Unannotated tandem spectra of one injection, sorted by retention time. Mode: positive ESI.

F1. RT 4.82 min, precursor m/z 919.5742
229.0770	22%
313.1695	31%
325.1684	29%
331.1833	24%
347.1616	45%
349.1650	22%
353.1666	24%
501.2419	29%
633.3655	100%
639.3807	64%

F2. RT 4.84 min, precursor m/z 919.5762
211.0652	29%
229.0802	33%
307.1570	30%
313.1754	28%
325.1667	69%
347.1567	49%
479.2667	31%
501.2498	30%
633.3665	88%
639.3813	100%

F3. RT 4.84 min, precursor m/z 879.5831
307.1557	67%
309.1902	45%
313.1736	65%
325.1671	65%
343.1776	71%
479.2622	36%
575.3588	34%
593.3721	100%
594.3749	28%
599.3813	28%

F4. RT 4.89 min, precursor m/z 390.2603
207.0997	49%
208.1006	33%
217.0811	17%
235.1237	18%
290.2444	34%
309.2021	100%
310.2071	75%
311.2103	21%
369.1816	26%
390.2594	36%

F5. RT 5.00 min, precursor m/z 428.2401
132.9794	14%
186.0122	27%
220.0927	18%
229.0712	16%
239.0383	16%
275.1190	14%
281.1447	12%
343.1833	15%
371.2803	19%
428.2414	100%

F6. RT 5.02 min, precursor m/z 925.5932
217.0840	10%
257.1108	9%
313.1779	17%
331.1858	14%
634.3580	11%
639.3771	29%
640.3828	12%
789.9990	9%
922.0078	100%
923.0139	33%

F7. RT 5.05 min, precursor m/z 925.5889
229.0788	12%
257.1045	10%
313.1737	16%
331.1878	14%
349.1750	7%
635.3610	10%
639.3797	29%
640.3819	22%
922.0102	100%
923.0157	62%

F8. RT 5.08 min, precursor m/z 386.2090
149.1021	6%
155.9477	5%
207.0982	22%
229.0780	5%
235.1290	19%
307.1573	8%
309.2046	100%
310.2094	22%
369.1819	4%
386.2116	9%

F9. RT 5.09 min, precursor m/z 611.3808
211.0616	35%
229.0727	36%
239.0942	38%
247.0836	22%
257.1069	40%
275.1163	22%
307.1555	49%
325.1695	100%
326.1667	21%
343.1758	51%

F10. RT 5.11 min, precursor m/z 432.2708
135.1179	8%
202.0854	16%
207.0865	10%
215.0493	8%
220.0931	24%
267.0855	11%
325.2065	8%
414.2610	34%
415.2655	18%
432.2716	100%

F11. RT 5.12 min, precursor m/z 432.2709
202.0872	16%
220.0945	27%
221.1037	8%
235.1628	7%
252.2254	8%
368.8683	6%
414.2635	60%
415.2673	12%
416.2747	7%
432.2732	100%

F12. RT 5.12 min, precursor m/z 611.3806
183.0335	19%
211.0647	33%
229.0753	46%
239.0960	28%
247.0877	33%
257.1058	34%
307.1585	58%
325.1670	100%
326.1689	40%
343.1790	51%

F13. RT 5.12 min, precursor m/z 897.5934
229.0767	30%
239.0955	34%
257.1059	32%
275.1153	30%
307.1576	53%
325.1688	100%
326.1705	31%
343.1783	32%
611.3819	80%
612.3843	29%

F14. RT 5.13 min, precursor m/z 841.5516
198.1135	3%
202.0830	4%
220.0934	15%
274.2132	4%
414.2612	23%
415.2615	6%
432.2727	100%
433.2747	27%
434.2796	4%
841.5520	5%

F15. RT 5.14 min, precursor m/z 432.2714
180.0981	4%
202.0829	13%
220.0927	19%
252.2355	5%
357.2049	5%
386.2645	4%
414.2621	71%
415.2644	20%
416.2657	6%
432.2710	100%

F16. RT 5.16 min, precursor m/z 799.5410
220.0924	7%
274.2148	4%
290.2440	12%
309.2042	3%
390.2610	42%
391.2646	12%
414.2597	20%
432.2716	100%
433.2758	22%
434.2735	5%

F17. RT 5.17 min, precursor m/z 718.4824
198.1124	4%
202.0848	5%
220.0935	11%
221.1009	3%
252.2307	4%
414.2620	14%
415.2673	7%
432.2721	100%
433.2746	24%
434.2786	5%

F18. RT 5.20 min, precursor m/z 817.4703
198.1131	10%
220.0945	18%
376.2848	10%
408.1874	18%
409.1940	10%
410.1881	15%
410.2874	25%
414.2599	23%
432.2736	100%
433.2735	29%

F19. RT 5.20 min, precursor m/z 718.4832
198.1084	5%
202.0848	6%
220.0936	21%
248.1957	4%
386.2649	6%
414.2598	20%
415.2618	7%
432.2726	100%
433.2759	33%
434.2752	4%

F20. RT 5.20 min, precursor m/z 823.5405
220.0931	22%
411.2950	9%
414.2613	100%
415.2616	21%
416.2784	36%
417.2249	10%
418.2821	11%
420.3239	8%
432.2729	71%
433.2733	18%

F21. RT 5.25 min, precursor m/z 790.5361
220.0926	17%
247.0901	10%
381.2581	11%
390.2628	13%
407.2275	10%
408.1904	30%
410.1858	29%
414.2606	25%
432.2727	100%
433.2727	32%

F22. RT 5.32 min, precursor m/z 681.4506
261.1855	6%
309.2030	14%
331.1883	10%
338.0907	6%
377.2315	22%
390.2513	8%
395.2386	100%
396.2416	35%
397.2388	8%
486.1421	7%

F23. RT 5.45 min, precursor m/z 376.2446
133.1126	6%
136.0360	10%
213.1244	6%
259.0862	6%
278.0598	6%
332.2533	33%
333.2582	6%
358.2344	13%
365.2345	6%
376.2455	100%

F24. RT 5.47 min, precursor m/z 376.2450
136.0362	7%
171.0423	3%
254.1478	3%
292.1973	3%
331.9964	3%
332.2552	22%
333.2603	10%
356.1705	3%
358.2346	4%
376.2450	100%

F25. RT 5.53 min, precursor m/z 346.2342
133.0643	50%
146.0704	56%
162.0887	50%
200.1203	62%
217.0812	52%
225.1706	57%
229.1541	56%
249.1465	100%
290.3356	54%
295.1985	50%

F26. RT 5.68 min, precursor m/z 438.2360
229.0725	13%
339.1816	8%
340.1985	6%
371.2076	7%
391.2656	6%
417.2002	6%
417.2612	6%
421.3571	6%
435.3085	6%
438.2380	100%

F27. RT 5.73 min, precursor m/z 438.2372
195.1124	3%
199.1306	3%
219.8566	3%
242.0542	3%
318.1530	3%
337.1951	3%
352.1702	5%
370.1960	3%
376.2503	3%
438.2383	100%

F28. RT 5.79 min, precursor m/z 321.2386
123.1151	22%
133.1003	27%
185.1091	27%
233.1919	23%
251.1552	95%
252.1600	25%
269.1670	62%
286.1949	100%
288.1913	31%
321.2384	53%

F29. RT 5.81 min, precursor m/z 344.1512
272.1978	13%
273.2007	3%
308.1755	100%
309.1768	16%
310.1736	21%
311.1758	2%
344.1485	4%

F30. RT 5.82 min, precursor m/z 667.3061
272.1974	27%
273.2046	6%
308.1757	100%
309.1778	19%
310.1693	37%
344.1510	89%
345.1518	17%
346.1476	73%
347.1519	13%
348.1450	8%

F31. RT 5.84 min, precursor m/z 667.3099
272.1964	24%
308.1736	100%
309.1770	16%
310.1706	34%
344.1508	64%
345.1533	26%
346.1465	52%
347.1503	12%
348.1479	10%
349.2025	16%

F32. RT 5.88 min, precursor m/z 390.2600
149.0200	13%
183.9959	10%
198.9958	6%
289.9120	6%
307.2466	6%
346.2765	7%
347.2670	6%
366.8985	7%
373.2542	6%
390.2612	100%

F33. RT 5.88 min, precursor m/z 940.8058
408.9493	17%
444.9240	18%
446.9227	24%
480.8993	62%
481.9019	12%
482.8969	100%
483.8957	17%
484.8956	43%
485.8935	10%
486.8919	17%

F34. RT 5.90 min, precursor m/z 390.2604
136.0371	4%
183.0126	3%
346.2698	11%
347.2682	7%
359.2646	3%
369.1972	6%
372.2531	6%
373.2889	4%
386.2193	3%
390.2612	100%

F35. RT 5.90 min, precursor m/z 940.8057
408.9478	18%
410.9447	15%
444.9218	15%
446.9193	21%
448.9177	15%
480.9016	65%
482.8975	100%
483.9045	17%
484.8936	59%
486.8901	17%

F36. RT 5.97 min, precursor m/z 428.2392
158.0800	7%
212.1290	8%
241.0890	8%
248.1299	8%
315.1552	42%
316.1593	17%
323.0995	7%
367.2175	7%
425.2553	8%
428.2409	100%

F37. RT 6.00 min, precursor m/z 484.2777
121.0629	6%
243.0958	6%
298.7522	6%
309.2735	6%
338.9040	6%
345.1798	7%
446.9203	8%
451.8649	7%
459.8409	7%
484.2788	100%

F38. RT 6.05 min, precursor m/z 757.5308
219.0957	3%
290.2453	34%
291.2462	7%
304.8857	3%
346.2667	5%
389.2476	3%
390.2599	100%
391.2653	21%
392.2683	5%
757.5248	5%

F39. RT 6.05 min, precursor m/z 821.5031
286.1902	17%
290.2444	39%
308.1719	21%
313.1519	15%
315.1510	12%
390.2607	100%
391.2687	13%
454.2325	69%
455.2394	23%
456.2274	25%

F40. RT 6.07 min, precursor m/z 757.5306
278.7141	4%
290.2449	40%
291.2467	10%
346.2740	5%
357.2117	3%
390.2608	100%
391.2014	4%
391.2669	29%
393.2722	3%
757.5253	11%

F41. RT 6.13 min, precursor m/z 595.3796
97.0654	7%
239.0984	13%
264.2439	7%
275.1123	16%
335.1840	9%
346.2233	8%
393.2129	7%
509.2715	8%
521.2097	8%
595.3800	100%

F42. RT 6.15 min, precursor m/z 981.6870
239.0955	36%
257.1072	73%
275.1196	20%
335.1889	52%
353.2001	84%
371.2068	50%
440.2401	23%
535.3257	31%
667.4497	100%
668.4447	31%

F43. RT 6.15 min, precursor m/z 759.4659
290.2454	4%
390.2617	13%
391.2640	3%
392.1971	100%
393.2005	23%
394.1934	19%
395.1958	3%

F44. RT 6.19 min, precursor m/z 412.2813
185.0816	16%
198.0886	17%
235.1312	13%
268.1706	15%
297.2060	30%
298.2107	13%
314.2086	13%
337.2336	32%
394.2668	20%
412.2827	100%

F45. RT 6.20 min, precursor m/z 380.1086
270.1841	7%
280.2346	9%
306.1594	44%
307.1618	6%
308.1594	18%
342.1364	100%
343.1428	14%
344.1344	48%
345.1336	7%
346.1264	11%

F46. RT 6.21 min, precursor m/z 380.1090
304.2274	16%
306.1607	83%
307.1642	14%
308.1552	42%
342.1382	100%
343.1420	20%
344.1338	75%
345.1343	34%
378.1148	16%
378.3018	20%

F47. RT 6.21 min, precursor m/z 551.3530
113.0642	3%
156.0720	5%
170.0988	3%
223.1268	4%
275.1537	4%
296.1914	3%
371.2139	4%
465.2434	7%
478.4718	3%
551.3530	100%

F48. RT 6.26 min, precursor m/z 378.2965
220.1647	18%
263.2210	40%
264.2262	19%
278.2109	32%
292.2245	17%
295.2115	15%
342.1411	18%
344.1344	17%
360.2870	20%
378.2979	100%

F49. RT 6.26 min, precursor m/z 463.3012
132.9803	8%
183.9987	25%
185.9963	16%
211.0684	29%
255.9496	10%
257.9499	15%
279.2328	12%
394.1924	9%
460.9190	18%
463.3042	100%

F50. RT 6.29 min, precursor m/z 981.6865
211.0644	44%
229.0756	32%
247.0859	19%
335.1886	37%
353.1993	72%
354.2033	22%
371.2088	35%
383.1733	25%
667.4447	100%
668.4514	39%

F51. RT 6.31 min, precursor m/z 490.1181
129.0724	10%
180.0480	24%
248.0660	16%
392.1934	17%
443.1686	16%
454.1402	100%
455.1474	12%
456.1417	18%
457.1479	17%
490.1155	72%

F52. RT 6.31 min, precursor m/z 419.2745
191.1433	9%
194.1521	11%
211.0621	10%
218.1306	10%
292.1325	10%
332.7146	10%
344.3518	10%
416.3996	10%
417.2791	13%
419.2773	100%

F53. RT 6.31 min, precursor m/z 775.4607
290.2446	20%
390.2601	24%
391.2611	13%
392.1940	52%
393.1933	13%
394.1937	18%
394.2647	11%
406.2552	100%
407.2573	39%
408.2661	13%

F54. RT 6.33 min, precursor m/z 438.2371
211.0618	5%
221.9861	7%
229.0760	5%
257.1043	11%
335.1866	6%
337.2365	6%
353.2001	9%
371.2080	9%
393.1981	5%
438.2366	100%

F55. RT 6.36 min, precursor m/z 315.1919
107.0842	7%
151.1493	7%
155.1049	11%
169.0489	7%
183.1405	7%
196.1171	6%
229.0726	13%
235.1095	6%
272.9194	6%
315.1911	100%

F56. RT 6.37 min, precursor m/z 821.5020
235.2254	11%
276.1875	15%
392.1901	22%
393.1941	10%
406.2599	27%
438.2366	100%
439.2424	30%
440.2303	27%
441.2401	12%
442.2489	10%

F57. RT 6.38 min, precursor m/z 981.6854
211.0634	59%
229.0746	53%
247.0858	29%
335.1884	100%
353.2001	98%
354.1996	21%
371.2104	44%
383.1751	28%
507.2968	45%
667.4412	70%

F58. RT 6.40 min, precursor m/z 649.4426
155.1088	8%
207.0989	51%
208.1057	15%
235.1373	8%
335.1860	11%
337.2341	100%
338.2387	21%
360.2512	15%
371.2097	12%
649.4451	47%

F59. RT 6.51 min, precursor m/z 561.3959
232.9054	3%
288.9200	4%
291.1638	3%
293.1720	100%
294.1750	22%
295.1813	3%
360.2411	3%
376.2130	3%
472.1624	3%
561.3945	22%

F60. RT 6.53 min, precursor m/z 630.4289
164.9801	2%
207.1409	2%
264.9172	2%
293.1726	21%
294.1728	9%
295.1920	3%
360.2504	100%
361.2531	22%
362.2533	3%
362.2868	3%

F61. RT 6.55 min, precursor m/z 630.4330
184.1357	6%
292.2246	6%
293.1706	32%
294.1729	8%
360.2517	100%
361.2578	17%
405.2021	6%
449.1909	6%
521.5689	6%
589.0898	6%

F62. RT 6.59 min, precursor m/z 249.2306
110.1040	10%
133.0690	8%
136.9936	8%
144.0880	8%
164.1401	8%
170.9303	9%
194.9066	8%
199.0631	8%
240.0116	11%
249.2325	100%

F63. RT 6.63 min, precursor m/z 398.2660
248.1551	9%
290.8076	8%
344.4075	11%
345.9272	12%
360.2161	10%
365.1701	10%
373.1468	9%
395.9053	9%
396.2512	12%
398.2647	100%

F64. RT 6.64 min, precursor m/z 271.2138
113.1320	1%
150.0593	1%
161.0821	1%
166.8183	1%
218.7722	1%
234.2411	1%
238.8202	1%
240.0921	1%
251.1979	2%
271.2149	100%

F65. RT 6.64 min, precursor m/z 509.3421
235.1308	100%
236.1325	18%
239.1320	11%
243.1053	13%
291.1928	16%
292.2045	18%
365.2598	16%
398.2630	11%
415.1746	12%
507.3252	19%

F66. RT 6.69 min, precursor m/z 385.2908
219.1520	5%
242.2122	6%
254.2478	19%
270.3090	7%
286.3145	8%
300.9303	6%
319.2297	6%
368.7462	6%
382.2168	5%
385.2914	100%

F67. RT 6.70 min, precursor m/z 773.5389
187.0656	10%
396.2486	19%
397.2564	17%
398.2652	100%
399.2698	16%
440.2303	14%
580.1008	10%
604.4632	10%
615.2219	10%
638.7684	11%

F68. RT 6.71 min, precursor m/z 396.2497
235.1344	2%
252.0961	2%
283.1658	9%
297.2420	3%
318.8921	3%
336.7313	2%
393.1991	3%
394.1886	6%
394.2606	2%
396.2512	100%

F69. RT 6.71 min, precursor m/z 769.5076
173.7838	7%
283.1689	17%
336.0450	8%
386.3252	7%
396.2495	100%
397.2513	27%
398.2646	76%
399.2710	16%
400.2682	8%
415.2881	7%

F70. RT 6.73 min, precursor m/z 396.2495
153.0534	3%
272.1938	3%
283.1707	5%
284.1699	4%
297.2399	4%
341.6761	3%
363.2543	4%
375.8429	4%
394.1882	6%
396.2525	100%

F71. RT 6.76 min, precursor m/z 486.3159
158.9194	9%
282.1469	8%
288.9217	9%
295.2398	9%
327.1943	8%
328.8597	9%
338.1825	8%
400.0622	8%
429.2994	9%
486.3207	100%

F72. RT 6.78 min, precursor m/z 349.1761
155.0865	9%
170.1196	9%
184.8914	9%
190.9179	9%
211.0839	9%
235.1317	32%
236.2434	9%
309.2050	10%
333.2524	9%
349.1764	100%

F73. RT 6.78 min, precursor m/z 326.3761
119.0870	11%
186.2250	7%
225.0604	7%
252.1244	6%
267.9092	7%
286.3094	6%
291.2286	7%
324.1624	6%
324.8299	7%
326.3759	100%

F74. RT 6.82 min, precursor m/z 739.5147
377.2282	15%
378.2507	4%
383.1683	6%
386.2662	100%
387.2676	30%
388.2630	5%
396.2513	4%
398.2632	4%
412.0213	4%
436.3116	6%

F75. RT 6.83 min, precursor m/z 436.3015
169.0463	8%
268.2631	29%
290.2458	39%
291.2525	12%
295.2234	18%
296.2224	10%
349.2518	7%
433.2859	8%
434.3020	8%
436.3039	100%

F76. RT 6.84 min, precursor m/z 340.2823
97.0968	7%
98.0582	8%
100.1146	10%
146.1159	18%
147.1212	7%
179.1773	6%
226.2143	11%
263.1320	7%
338.2669	31%
340.2844	100%

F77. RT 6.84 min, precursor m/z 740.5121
377.2310	20%
378.2303	4%
386.2655	100%
387.2693	23%
388.2694	4%
396.2488	3%
397.2480	3%
398.2563	3%
667.9211	2%

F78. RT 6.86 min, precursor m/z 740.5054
376.2448	12%
377.2274	35%
378.2275	9%
385.9415	8%
386.2673	100%
387.2708	23%
388.2705	11%
391.0529	8%
444.1975	8%
737.3265	7%

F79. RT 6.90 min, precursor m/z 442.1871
362.2668	2%
370.2395	3%
406.2132	100%
407.2150	20%
408.2090	25%
409.2099	4%
442.1896	17%

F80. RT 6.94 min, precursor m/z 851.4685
207.0637	9%
396.2580	8%
409.2087	8%
418.1036	9%
432.2728	100%
433.2746	29%
434.2743	23%
442.1911	10%
722.7010	8%
808.0042	9%

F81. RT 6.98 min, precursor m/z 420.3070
100.9606	13%
195.0927	10%
239.1520	9%
291.1670	10%
303.1401	9%
310.2433	11%
359.0215	10%
374.2676	17%
375.2746	15%
420.3077	100%

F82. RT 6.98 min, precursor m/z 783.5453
177.1554	5%
264.2015	5%
283.1690	5%
374.2633	7%
396.2532	7%
432.2242	13%
432.2726	100%
433.2747	23%
434.2772	10%
573.0080	5%

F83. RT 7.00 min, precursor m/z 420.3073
180.0995	4%
185.1186	2%
209.0931	2%
237.2270	2%
250.1411	2%
251.1738	2%
324.9801	2%
374.2664	12%
375.2671	4%
420.3085	100%

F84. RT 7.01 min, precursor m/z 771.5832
374.2668	20%
375.2688	7%
416.2796	11%
417.2784	5%
420.3081	100%
421.3102	30%
422.3147	4%

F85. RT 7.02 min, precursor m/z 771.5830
171.8763	3%
374.2661	22%
375.2727	7%
416.2778	16%
417.2791	13%
420.2536	3%
420.3082	100%
421.3113	31%
422.3139	9%
440.1798	4%

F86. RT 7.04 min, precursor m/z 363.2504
145.1066	8%
152.1086	6%
158.9645	8%
170.1177	9%
195.1791	8%
286.3118	15%
302.2227	6%
361.1457	9%
361.2312	9%
363.2509	100%

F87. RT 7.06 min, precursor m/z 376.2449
164.1081	3%
187.0953	2%
264.1111	2%
287.0927	2%
288.0917	2%
315.3510	2%
316.2258	5%
374.1314	4%
374.2661	71%
376.2461	100%

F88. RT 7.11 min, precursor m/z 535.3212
209.1451	7%
279.1599	19%
365.2612	8%
365.9119	7%
454.1422	7%
463.7199	7%
490.8561	10%
532.3360	7%
533.2053	8%
535.3257	100%

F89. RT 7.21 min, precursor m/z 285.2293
146.1188	4%
165.8147	3%
174.1514	4%
199.0185	4%
205.1369	4%
219.2064	4%
243.9904	4%
247.1720	4%
283.1544	3%
285.2292	100%

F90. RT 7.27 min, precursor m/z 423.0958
236.1666	5%
288.9265	7%
387.1212	100%
388.1229	10%
389.1174	68%
390.1243	7%
391.1103	9%
420.3056	12%
421.3169	10%
423.0986	11%

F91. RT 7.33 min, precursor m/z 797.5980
374.2668	5%
400.2816	100%
401.2872	21%
402.2859	5%
416.2553	21%
417.2586	12%
418.2539	7%
420.3056	28%
421.3105	8%
422.3156	4%

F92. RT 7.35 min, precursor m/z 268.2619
112.0042	19%
128.0344	18%
177.1158	21%
207.9781	18%
209.1280	75%
212.0961	21%
213.1302	19%
218.1341	100%
222.0817	20%
240.0934	36%

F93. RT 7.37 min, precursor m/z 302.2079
128.1312	6%
166.1215	4%
190.0826	7%
196.1339	4%
196.9486	4%
223.0849	4%
247.0274	4%
267.1569	4%
272.8604	5%
302.2086	100%

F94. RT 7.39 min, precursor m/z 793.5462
257.0624	8%
400.0940	6%
400.2826	54%
401.2860	21%
414.2718	9%
416.2550	100%
417.2552	38%
418.2567	12%
589.3068	6%
638.2197	9%

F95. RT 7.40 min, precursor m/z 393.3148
84.9398	8%
221.1718	10%
250.1728	9%
262.1772	100%
263.1825	21%
289.1772	8%
374.3026	13%
376.2841	13%
391.2463	28%
393.3191	15%

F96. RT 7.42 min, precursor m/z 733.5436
355.2789	12%
361.2402	7%
374.3123	5%
376.3829	5%
398.2641	15%
399.2680	8%
400.2811	100%
401.2872	20%
402.2918	8%
416.2523	6%

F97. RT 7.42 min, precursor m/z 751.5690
374.3057	13%
378.2892	6%
378.3299	5%
379.2980	5%
398.2654	16%
399.2596	6%
400.2815	100%
401.2859	23%
711.3782	6%
749.4166	5%

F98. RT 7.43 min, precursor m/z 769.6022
376.3039	2%
378.2989	10%
389.2365	3%
390.2626	3%
398.2661	31%
399.2708	5%
400.2820	100%
401.2852	34%
402.2864	6%
416.2510	3%

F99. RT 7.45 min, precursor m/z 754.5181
200.0866	5%
376.2531	10%
378.2949	11%
388.2499	6%
398.2635	20%
399.2747	14%
400.2828	100%
401.2832	29%
402.2832	8%
751.4993	7%

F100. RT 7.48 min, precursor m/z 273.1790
79.0636	11%
200.1122	12%
201.1299	12%
209.1367	12%
212.2061	11%
218.1348	20%
229.2181	21%
230.2219	42%
271.1180	13%
273.1808	100%

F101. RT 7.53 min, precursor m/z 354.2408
149.0613	19%
215.1443	21%
233.1531	55%
234.1556	12%
267.1635	14%
285.1718	28%
286.1789	15%
303.1847	16%
352.2872	12%
354.2433	100%

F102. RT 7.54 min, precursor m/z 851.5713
183.9401	9%
194.9429	9%
273.1698	8%
398.2597	12%
400.2827	100%
401.2853	20%
440.2219	8%
474.2824	24%
475.2911	27%
713.4634	9%

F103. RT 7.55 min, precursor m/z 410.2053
144.0712	12%
163.1191	10%
272.1944	9%
291.1949	13%
303.2268	13%
308.1718	14%
309.1840	12%
355.0742	9%
408.2633	19%
410.2074	100%

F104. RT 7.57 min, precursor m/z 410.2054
149.0940	7%
273.1776	4%
308.1758	15%
310.1710	5%
315.1987	4%
392.3011	4%
407.2551	5%
408.1858	7%
408.2741	5%
410.2068	100%

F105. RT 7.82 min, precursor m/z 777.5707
152.0799	7%
322.3918	7%
345.1763	7%
395.1969	7%
398.2629	7%
400.2821	100%
401.2872	34%
402.2947	87%
403.2996	19%
404.3138	7%

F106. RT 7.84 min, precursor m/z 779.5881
172.8327	6%
354.8535	6%
390.2548	6%
400.2797	69%
401.2841	13%
402.2980	100%
403.3002	21%
404.2931	7%
416.8347	6%
461.1180	7%

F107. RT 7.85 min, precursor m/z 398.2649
130.8992	19%
185.0431	22%
239.2386	19%
267.1573	36%
300.1989	19%
303.1856	23%
308.1406	21%
352.9365	19%
396.1113	20%
398.2642	100%

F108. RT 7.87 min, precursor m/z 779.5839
177.0126	13%
205.1264	14%
329.1702	11%
400.2803	100%
401.2855	26%
402.2975	68%
403.2969	30%
404.3091	16%
405.2981	10%
750.9814	12%

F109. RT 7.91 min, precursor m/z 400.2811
97.0693	4%
121.9361	3%
125.0991	3%
173.8703	3%
266.0977	3%
304.2622	4%
321.2419	4%
329.6795	3%
398.2641	7%
400.2809	100%

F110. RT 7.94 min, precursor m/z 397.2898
127.9961	93%
181.9854	60%
267.1927	59%
299.1029	69%
315.9026	67%
325.2350	100%
355.1793	69%
364.0410	60%
374.7706	60%
375.2408	60%

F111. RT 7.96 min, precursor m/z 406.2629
280.2079	24%
293.2460	30%
299.1857	41%
308.1791	26%
317.1965	58%
345.1982	23%
363.2517	24%
404.2049	25%
404.2549	42%
406.2641	100%

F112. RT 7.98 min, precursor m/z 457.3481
101.9471	8%
149.0589	8%
243.2293	8%
307.1980	7%
322.3846	8%
332.2142	7%
391.2935	8%
403.9292	7%
416.9283	7%
457.3510	100%

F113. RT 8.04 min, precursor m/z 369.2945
105.0835	7%
198.1879	9%
227.1340	10%
250.1592	8%
293.2420	31%
295.0071	12%
299.1977	8%
338.2482	8%
367.2629	15%
369.2962	100%

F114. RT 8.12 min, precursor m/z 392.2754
96.0582	5%
167.0753	5%
248.1990	13%
290.2446	15%
291.2477	7%
351.1700	6%
372.9314	5%
381.2368	5%
390.2574	6%
392.2753	100%

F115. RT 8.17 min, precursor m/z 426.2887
177.0921	19%
179.0442	21%
198.0845	19%
288.9221	36%
311.3420	26%
377.1365	20%
403.2014	20%
407.3318	23%
424.2956	24%
426.2870	100%

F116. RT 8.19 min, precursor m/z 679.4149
177.1716	1%
323.1887	1%
346.0938	2%
372.2591	1%
379.2459	2%
401.2186	3%
429.8193	1%
677.4728	2%
677.9114	2%
679.4175	100%

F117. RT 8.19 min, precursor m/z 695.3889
129.0612	4%
266.9263	3%
390.2625	3%
561.8109	3%
590.7090	4%
600.2914	3%
637.8027	4%
667.2785	4%
692.5143	4%
695.3917	100%

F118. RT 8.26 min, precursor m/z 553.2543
139.0419	8%
200.9547	7%
370.1462	8%
415.3040	8%
419.1909	14%
420.1940	10%
491.8155	9%
508.8431	7%
536.5056	8%
553.2546	100%

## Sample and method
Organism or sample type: Cyanobacteria
Acquired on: maXis
Preparation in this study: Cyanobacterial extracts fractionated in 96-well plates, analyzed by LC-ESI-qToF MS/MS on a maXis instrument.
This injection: method: LC-ESI-qToF MS/MS, maXis
Study: Cyanobacteria
